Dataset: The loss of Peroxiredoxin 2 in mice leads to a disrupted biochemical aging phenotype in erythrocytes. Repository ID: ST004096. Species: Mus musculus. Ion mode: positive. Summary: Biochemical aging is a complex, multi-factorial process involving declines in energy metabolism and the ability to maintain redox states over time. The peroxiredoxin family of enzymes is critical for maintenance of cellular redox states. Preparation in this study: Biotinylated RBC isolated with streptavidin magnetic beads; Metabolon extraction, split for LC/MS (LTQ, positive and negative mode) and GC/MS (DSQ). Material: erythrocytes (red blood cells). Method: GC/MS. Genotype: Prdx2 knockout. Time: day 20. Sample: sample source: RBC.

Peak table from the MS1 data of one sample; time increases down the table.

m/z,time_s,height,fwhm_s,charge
232.2,405,7.4e4,1,-
186.3,405,7.4e4,3,-
150.2,405,7.2e4,1,-
58.1,405,6.9e4,3,-
78.0,405,6.7e4,3,-
190.8,406,1.8e5,3,-
71.2,406,1.2e5,2,-
117.1,406,6.5e4,3,-
146.2,406,1.3e5,2,-
298.1,406,9.4e4,3,-
279.1,406,2.8e5,1,-
168.1,406,2.6e5,2,-
205.2,406,2.1e5,2,-
297.1,406,1.7e5,1,-
300.2,406,1.6e5,3,-
280.2,406,1.3e5,3,-
248.3,406,1.3e5,2,-
204.2,406,1.2e5,2,-
294.2,407,8.5e4,2,-
210.2,407,7.1e4,1,-
100.0,407,1.6e5,1,-
144.1,407,1.6e5,1,-
69.8,407,9.2e4,2,-
102.3,407,7.6e4,2,-
185.9,407,7.2e4,2,-
160.3,407,6.9e4,3,-
70.1,407,1.1e5,1,-
188.1,408,6.6e4,1,-
156.2,409,9.3e4,1,-
86.1,409,2.5e5,1,-
190.6,411,6.7e4,1,-
192.2,411,8.7e4,3,-
120.0,411,7.9e4,3,-
76.7,412,1.0e5,3,-
267.1,412,7.0e4,1,-
221.1,412,1.6e5,1,1
220.3,412,6.7e4,1,-
76.0,413,9.0e4,4,-
96.1,413,7.3e4,3,-
278.1,414,2.3e5,1,1
203.5,414,1.4e5,2,-
202.9,414,8.4e4,1,-
189.1,414,7.6e4,2,-
306.3,414,7.0e4,1,-
131.4,414,6.9e4,2,-
74.1,415,2.7e5,1,-
219.2,415,2.5e5,1,-
188.2,415,1.8e5,2,-
217.1,415,1.5e5,2,-
133.2,415,1.5e5,2,-
131.1,415,1.1e5,2,-
220.2,415,1.1e5,1,-
116.1,415,9.3e4,2,-
202.3,415,8.7e4,1,-
100.1,415,2.0e5,2,-
59.1,415,1.6e5,2,-
182.1,415,1.1e5,2,-
132.1,415,1.0e5,1,-
58.1,415,9.7e4,2,-
156.1,415,8.2e4,1,1
239.1,415,7.6e4,1,-
86.2,415,7.4e4,2,-
193.1,415,7.1e4,4,-
255.2,415,2.4e5,1,-
239.9,415,2.1e5,1,-
113.1,415,2.0e5,1,-
112.4,415,9.6e4,2,-
167.1,415,9.0e4,2,-
169.0,415,7.3e4,1,-
228.1,415,7.2e4,1,-
70.9,415,6.7e4,2,-
71.3,415,6.6e4,2,-
117.1,416,8.0e4,2,-
215.2,416,7.9e4,1,-
120.0,417,7.1e4,6,-
209.1,417,8.8e4,3,-
146.6,417,1.3e5,1,-
55.1,417,7.2e4,1,-
191.1,417,1.0e5,3,-
221.1,418,1.9e5,1,1
188.2,419,7.5e4,2,-
74.2,419,1.1e5,2,-
142.0,420,6.5e4,1,-
192.0,420,6.4e4,1,-
96.1,421,7.6e4,1,-
209.2,422,1.2e5,3,-
206.1,422,9.2e4,1,-
299.3,422,8.1e4,2,-
125.8,422,1.1e5,1,-
98.2,422,7.7e4,1,-
75.1,422,2.8e5,2,-
172.2,422,1.6e5,1,1
117.1,422,1.4e5,1,-
130.1,422,1.0e5,1,-
115.2,422,1.0e5,1,-
100.1,422,9.9e4,1,-
76.0,422,7.6e4,2,-
146.2,422,7.5e4,2,-
86.0,422,6.6e4,3,-
126.2,423,1.6e5,2,-
